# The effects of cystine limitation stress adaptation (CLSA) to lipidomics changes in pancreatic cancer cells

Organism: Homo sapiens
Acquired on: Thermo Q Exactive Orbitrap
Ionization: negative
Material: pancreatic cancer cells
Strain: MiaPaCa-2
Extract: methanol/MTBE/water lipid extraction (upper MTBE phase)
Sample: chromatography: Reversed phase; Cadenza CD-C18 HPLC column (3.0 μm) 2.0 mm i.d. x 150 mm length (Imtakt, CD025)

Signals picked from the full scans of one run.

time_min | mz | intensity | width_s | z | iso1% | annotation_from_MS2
19.59 | 790.508 | 1.6e6 | 12 | 1 | 47 |
19.59 | 582.512 | 1.3e6 | 12 | - | - |
19.59 | 906.629 | 8.4e5 | 12 | - | - | C50H88NO8P [M+HCOO]-
19.63 | 814.601 | 6.2e6 | 13 | 1 | 51 |
19.63 | 828.580 | 2.9e6 | 13 | - | - |
19.63 | 698.518 | 1.9e6 | 13 | 1 | 45 |
19.63 | 816.521 | 7.7e5 | 16 | 1 | 35 |
19.66 | 728.527 | 1.3e7 | 13 | 1 | 47 | PE 35:2, C40H76NO8P [M-H]-
19.66 | 861.557 | 8.4e6 | 16 | 1 | 58 | C45H83O13P [M-H]-
19.66 | 752.529 | 6.0e6 | 10 | 1 | 52 |
19.66 | 688.497 | 6.4e5 | 10 | 1 | 29 |
19.71 | 776.566 | 1.6e7 | 12 | 1 | 50 |
19.76 | 788.586 | 3.1e7 | 13 | 1 | 48 |
19.76 | 702.512 | 9.1e6 | 13 | 1 | 48 |
19.76 | 672.500 | 6.2e6 | 12 | 1 | 41 |
19.80 | 826.601 | 7.8e5 | 16 | 1 | 54 |
19.80 | 868.615 | 6.8e5 | 13 | 1 | 56 |
19.83 | 786.534 | 8.7e6 | 13 | 1 | 52 |
19.83 | 778.568 | 5.5e6 | 13 | 1 | 48 |
19.83 | 700.533 | 2.0e6 | 11 | 1 | 46 | C39H76NO7P [M-H]-
19.83 | 792.522 | 7.6e5 | 11 | 1 | 58 |
19.83 | 818.536 | 6.6e5 | 21 | - | - |
19.88 | 792.558 | 6.9e6 | 16 | 1 | 49 |
19.88 | 536.503 | 1.5e6 | 10 | 1 | 21 |
19.88 | 760.534 | 1.1e6 | 8 | - | - |
19.88 | 907.632 | 7.2e5 | 13 | - | - |
19.88 | 599.502 | 6.7e5 | 10 | - | - |
19.92 | 582.512 | 1.0e8 | 8 | 1 | 41 |
19.92 | 724.533 | 9.4e7 | 12 | 1 | 46 | C41H76NO7P [M-H]-
19.92 | 750.550 | 9.2e7 | 14 | 1 | 50 |
19.92 | 650.501 | 6.1e5 | 12 | - | - |
19.95 | 898.586 | 9.5e5 | 16 | 1 | 63 |
19.95 | 838.603 | 8.8e5 | 7 | - | - |
19.99 | 830.596 | 1.6e8 | 13 | 1 | 52 |
19.99 | 840.618 | 1.6e6 | 11 | 1 | 36 |
19.99 | 875.572 | 1.1e6 | 7 | - | - | C46H84O13P-
19.99 | 608.527 | 8.0e5 | 9 | - | - | C37H70NO5-
20.03 | 790.545 | 2.1e7 | 9 | 1 | 54 | C45H78NO8P [M-H]-
20.03 | 887.572 | 7.2e6 | 11 | 1 | 55 |
20.03 | 766.545 | 4.8e6 | 11 | 1 | 52 |
20.06 | 854.598 | 1.0e7 | 9 | 1 | 51 | C47H85NO10P-
20.06 | 880.614 | 2.2e6 | 11 | - | - |
20.10 | 805.324 | 1.3e6 | 14 | 1 | 55 |
20.12 | 698.518 | 2.6e6 | 10 | 1 | 30 | C39H74NO7P [M-H]-
20.12 | 674.518 | 2.3e6 | 12 | 1 | 47 |
20.12 | 744.556 | 1.1e6 | 12 | - | - |
20.12 | 736.533 | 9.6e5 | 12 | - | - |
20.12 | 728.528 | 8.5e5 | 12 | 1 | 38 | PE 35:2, C40H76NO8P [M-H]-
20.12 | 800.550 | 6.7e5 | 12 | - | - |
20.15 | 804.581 | 4.3e8 | 14 | 1 | 49 |
20.15 | 812.549 | 3.8e6 | 8 | 1 | 45 |
20.15 | 814.601 | 3.4e6 | 10 | 1 | 51 |
20.15 | 673.486 | 2.8e6 | 12 | 1 | 42 | PA 34:1, C37H71O8P [M-H]-
20.15 | 849.556 | 1.3e6 | 10 | 1 | 61 | PI 35:1, C44H83O13P [M-H]-
20.15 | 201.149 | 7.3e5 | 12 | - | - |
20.17 | 872.570 | 1.4e6 | 18 | 1 | 51 |
20.17 | 726.545 | 1.1e6 | 19 | - | - |
20.17 | 719.491 | 6.1e5 | 14 | - | - | C38H72O10P-
20.20 | 748.533 | 1.8e6 | 7 | 1 | 51 | C43H76NO7P [M-H]-
20.20 | 763.551 | 8.0e5 | 7 | - | - |
20.23 | 856.613 | 6.1e6 | 17 | 1 | 66 |
20.23 | 761.539 | 9.4e5 | 9 | - | - |
20.23 | 838.604 | 7.3e5 | 11 | - | - |
20.26 | 778.566 | 1.8e8 | 11 | 1 | 45 |
20.26 | 774.534 | 3.4e6 | 11 | 1 | 49 |
20.26 | 826.601 | 7.9e5 | 9 | - | - |
20.30 | 700.533 | 8.5e6 | 9 | 1 | 37 |
20.30 | 647.469 | 1.3e6 | 18 | 1 | 40 |
20.30 | 846.555 | 1.2e6 | 11 | 1 | 46 |
20.35 | 581.528 | 1.2e7 | 10 | 1 | 41 |
20.35 | 913.587 | 1.0e7 | 10 | 1 | 53 | PI 40:4, C49H87O13P [M-H]-
20.35 | 724.533 | 6.5e6 | 10 | 1 | 51 |
20.35 | 776.588 | 4.1e6 | 9 | 1 | 57 |
20.35 | 738.548 | 3.2e6 | 13 | 1 | 48 |
20.35 | 764.565 | 2.9e6 | 13 | 1 | 38 |
20.35 | 822.570 | 9.9e5 | 10 | 1 | 64 |
20.35 | 746.536 | 7.5e5 | 14 | 1 | 50 |
20.39 | 750.576 | 6.1e6 | 11 | 1 | 50 |
20.39 | 736.533 | 4.3e6 | 12 | 1 | 51 |
20.39 | 734.375 | 2.6e6 | 12 | 1 | 41 |
20.39 | 866.635 | 2.1e6 | 13 | 1 | 56 |
20.39 | 810.532 | 1.4e6 | 18 | 1 | 39 |
20.39 | 762.548 | 1.4e6 | 12 | - | - |
20.39 | 754.545 | 7.3e5 | 11 | - | - |
20.44 | 934.653 | 4.0e6 | 9 | 1 | 63 |
20.44 | 742.612 | 9.9e5 | 13 | - | - |
20.47 | 775.602 | 2.2e7 | 11 | 1 | 48 | C42H84N2O8P-
20.47 | 742.474 | 8.7e5 | 15 | - | - |
20.51 | 742.543 | 1.4e8 | 17 | 1 | 47 |
20.51 | 838.567 | 9.0e6 | 10 | 1 | 47 |
20.51 | 887.571 | 6.8e6 | 8 | 1 | 47 |
20.53 | 766.545 | 1.5e8 | 10 | 1 | 47 |
20.53 | 792.559 | 3.0e7 | 10 | 1 | 54 | PE 40:5, C45H80NO8P [M-H]-
20.53 | 584.528 | 5.3e6 | 10 | 1 | 42 |
20.53 | 864.619 | 2.1e6 | 9 | 1 | 55 |
20.53 | 834.530 | 1.1e6 | 13 | 1 | 42 |
20.57 | 840.619 | 9.2e6 | 9 | 1 | 44 |
20.61 | 686.517 | 1.3e6 | 10 | 1 | 44 | C38H74NO7P [M-H]-
20.63 | 716.528 | 2.3e8 | 11 | 1 | 45 |
20.63 | 784.516 | 2.2e6 | 11 | 1 | 48 |
20.63 | 889.585 | 2.1e6 | 16 | 1 | 60 |
20.63 | 777.567 | 2.0e6 | 11 | - | - |
20.63 | 770.563 | 1.0e6 | 22 | 1 | 35 |
20.68 | 792.583 | 6.7e6 | 10 | 1 | 47 |
20.68 | 726.548 | 5.6e6 | 20 | 1 | 46 |
20.71 | 750.550 | 4.6e7 | 13 | 1 | 50 |
20.71 | 774.550 | 1.6e7 | 10 | 1 | 50 | C45H78NO7P [M-H]-
20.71 | 690.512 | 1.1e7 | 10 | 1 | 42 | PE 32:0, C37H74NO8P [M-H]-
20.71 | 738.548 | 5.0e6 | 13 | 1 | 45 |
20.71 | 764.565 | 3.2e6 | 10 | 1 | 56 |
20.71 | 866.634 | 1.5e6 | 13 | - | - |
20.71 | 908.645 | 1.3e6 | 13 | 1 | 50 |
20.71 | 714.548 | 8.7e5 | 12 | - | - |
20.75 | 814.602 | 3.6e6 | 16 | 1 | 52 |
20.75 | 853.651 | 1.0e6 | 13 | - | - |
20.75 | 173.083 | 6.5e5 | 331 | - | - | C8H13O4-
20.80 | 844.615 | 1.7e7 | 11 | 1 | 50 |
20.80 | 856.614 | 7.4e6 | 14 | 1 | 56 |
20.80 | 772.600 | 6.5e6 | 11 | 1 | 48 |
20.80 | 814.565 | 4.2e6 | 14 | 1 | 54 | C44H81NO10P-
20.80 | 882.629 | 2.8e6 | 16 | 1 | 64 |
20.80 | 838.604 | 2.2e6 | 13 | 1 | 53 |
20.80 | 901.587 | 1.6e6 | 11 | - | - | C48H87O13P [M-H]-
20.80 | 780.557 | 8.5e5 | 17 | - | - |
20.85 | 863.572 | 4.4e7 | 15 | 1 | 52 |
20.85 | 818.596 | 2.7e7 | 19 | 1 | 51 |
20.85 | 778.581 | 1.7e7 | 11 | 1 | 47 |
20.85 | 741.324 | 6.2e6 | 11 | - | - |
20.85 | 596.527 | 5.7e6 | 11 | - | - |
20.85 | 584.528 | 3.6e6 | 11 | - | - |
20.85 | 688.533 | 3.3e6 | 11 | 1 | 34 | C38H75NO7P-
20.85 | 724.334 | 3.1e6 | 11 | - | - |
20.85 | 724.533 | 2.5e6 | 11 | - | - |
20.85 | 231.932 | 1.1e6 | 19 | - | - |
20.85 | 173.046 | 7.3e5 | 14 | - | - |
20.85 | 931.558 | 6.3e5 | 11 | - | - |
20.90 | 742.543 | 4.8e7 | 11 | 1 | 47 |
20.90 | 788.586 | 1.6e7 | 11 | 1 | 52 |
20.90 | 810.532 | 7.5e5 | 14 | 1 | 51 |
20.99 | 775.555 | 2.2e7 | 12 | - | - |
20.99 | 837.557 | 8.2e6 | 12 | 1 | 53 |
20.99 | 568.533 | 1.2e6 | 10 | - | - |
21.04 | 752.566 | 9.1e7 | 11 | 1 | 49 |
21.04 | 776.563 | 2.2e7 | 14 | 1 | 43 |
21.04 | 762.571 | 1.3e7 | 11 | 1 | 47 |
21.04 | 816.617 | 1.1e7 | 14 | 1 | 54 |
21.04 | 889.587 | 6.1e6 | 14 | 1 | 50 | C47H87O13P [M-H]-
21.04 | 820.552 | 8.7e5 | 15 | 1 | 53 |
21.06 | 788.550 | 8.9e7 | 14 | 1 | 49 |
21.06 | 856.539 | 6.2e5 | 10 | 1 | 54 |
21.10 | 840.619 | 1.1e7 | 9 | 1 | 48 |
21.10 | 866.635 | 2.9e6 | 11 | 1 | 49 |
21.13 | 792.580 | 4.0e6 | 9 | 1 | 57 |
21.13 | 145.052 | 1.3e6 | 7 | - | - |
21.13 | 821.600 | 8.5e5 | 28 | - | - |
21.16 | 858.590 | 1.5e6 | 13 | 1 | 51 |
21.16 | 777.619 | 7.0e5 | 10 | 1 | 56 |
21.18 | 790.602 | 8.5e7 | 14 | 1 | 50 |
21.18 | 762.535 | 4.0e6 | 11 | 1 | 45 |
21.18 | 779.584 | 2.1e6 | 14 | 1 | 29 |
21.18 | 814.565 | 1.6e6 | 14 | - | - |
21.18 | 749.540 | 6.1e5 | 12 | - | - |
21.22 | 882.629 | 2.4e6 | 12 | 1 | 45 |
21.25 | 750.550 | 4.3e7 | 10 | 1 | 50 |
21.25 | 768.561 | 2.1e7 | 10 | 1 | 46 | C43H80NO8P [M-H]-
21.25 | 776.565 | 1.3e7 | 10 | 1 | 49 | C45H80NO7P [M-H]-
21.25 | 726.548 | 1.0e7 | 14 | 1 | 44 |
21.25 | 756.561 | 7.7e6 | 14 | 1 | 48 |
21.25 | 738.548 | 6.2e5 | 12 | 1 | 49 |
21.33 | 764.587 | 1.1e8 | 10 | 1 | 47 |
21.33 | 832.573 | 1.7e6 | 13 | 1 | 47 |
21.33 | 145.052 | 1.4e6 | 22 | - | - |
21.33 | 780.557 | 9.2e5 | 10 | 1 | 53 |
21.41 | 700.533 | 6.7e7 | 11 | 1 | 45 |
21.41 | 768.522 | 1.4e6 | 11 | 1 | 49 |
21.41 | 824.585 | 7.0e5 | 11 | - | - | C46H83NO9P-
21.47 | 730.543 | 2.5e7 | 12 | 1 | 47 | PE 35:1, C40H78NO8P [M-H]-
21.47 | 728.564 | 1.8e7 | 16 | 1 | 44 |
21.47 | 782.574 | 6.5e5 | 17 | 1 | 43 |
21.51 | 740.564 | 1.4e6 | 15 | 1 | 44 |
21.56 | 752.566 | 5.6e7 | 11 | 1 | 47 |
21.56 | 778.581 | 3.0e7 | 11 | 1 | 50 |
21.56 | 674.518 | 4.0e6 | 11 | 1 | 44 | C37H74NO7P [M-H]-
21.56 | 820.552 | 1.0e6 | 11 | 1 | 46 |
21.56 | 828.580 | 1.0e6 | 13 | 1 | 42 |
21.56 | 704.527 | 9.7e5 | 9 | 1 | 41 |
21.56 | 846.570 | 6.1e5 | 11 | 1 | 45 |
21.62 | 858.630 | 2.4e7 | 16 | 1 | 55 |
21.62 | 794.576 | 2.4e7 | 14 | 1 | 49 |
21.62 | 806.595 | 7.7e5 | 16 | - | - |
21.68 | 702.548 | 7.1e7 | 17 | 1 | 45 | C39H78NO7P [M-H]-
21.68 | 770.537 | 1.4e6 | 14 | 1 | 47 |
21.68 | 1176.767 | 7.2e5 | 26 | 1 | 62 |
21.74 | 884.644 | 1.1e6 | 19 | 1 | 70 |
21.74 | 840.583 | 6.9e5 | 11 | 1 | 32 |
21.79 | 610.545 | 1.4e7 | 11 | 1 | 41 | C37H72NO5-
21.79 | 768.560 | 4.6e6 | 11 | 1 | 56 | C43H80NO8P [M-H]-
21.84 | 676.533 | 6.9e6 | 9 | 1 | 41 |
21.84 | 820.591 | 2.5e6 | 11 | 1 | 54 | PE 42:5, C47H84NO8P [M-H]-
21.84 | 988.703 | 7.3e5 | 13 | 1 | 55 |
